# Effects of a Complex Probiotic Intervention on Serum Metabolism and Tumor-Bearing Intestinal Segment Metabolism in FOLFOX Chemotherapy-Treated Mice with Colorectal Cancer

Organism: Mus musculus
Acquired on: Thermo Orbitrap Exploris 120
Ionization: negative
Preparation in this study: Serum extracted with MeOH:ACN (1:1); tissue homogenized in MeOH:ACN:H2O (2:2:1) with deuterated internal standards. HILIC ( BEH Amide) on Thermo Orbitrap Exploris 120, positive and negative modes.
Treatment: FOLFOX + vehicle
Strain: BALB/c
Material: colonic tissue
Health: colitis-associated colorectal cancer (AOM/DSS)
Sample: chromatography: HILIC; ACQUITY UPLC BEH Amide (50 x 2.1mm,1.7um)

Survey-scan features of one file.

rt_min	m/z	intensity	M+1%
1.93	535.152	6.0e6	25
1.93	762.403	4.5e6	40
1.93	825.398	1.7e6	41
1.94	480.307	5.7e7	26
1.94	748.387	7.4e6	34
1.94	330.068	5.0e6	12
1.94	357.103	2.1e6	14
1.94	598.147	1.8e6	23
1.94	543.303	1.6e6	19
1.94	566.380	1.3e6	-
1.94	565.285	1.2e6	31
1.94	592.320	1.1e6	-
1.95	89.024	3.0e8	3
1.95	478.291	2.8e7	25
1.95	92.034	3.8e6	-
1.95	746.371	3.1e6	45
1.95	379.085	1.8e6	11
1.95	395.059	1.4e6	12
1.95	563.269	1.1e6	-
1.95	353.054	1.1e6	17
1.96	187.041	3.0e7	6
1.96	186.045	7.6e6	3
1.96	476.276	5.0e6	30
1.96	283.067	4.7e6	9
1.96	201.037	3.4e6	7
1.96	186.113	1.9e6	9
1.96	352.049	1.7e6	-
1.96	466.292	1.6e6	24
1.96	171.027	1.5e6	-
1.96	217.011	1.5e6	-
1.97	720.356	1.8e6	41
1.99	452.276	2.5e7	23
1.99	464.313	4.6e6	25
1.99	537.254	1.5e6	26
1.99	466.329	1.1e6	-
2.02	438.297	2.4e6	24
2.05	209.948	2.5e6	13
2.11	296.073	2.1e6	9
2.11	302.054	1.5e6	7
2.16	146.965	7.9e6	-
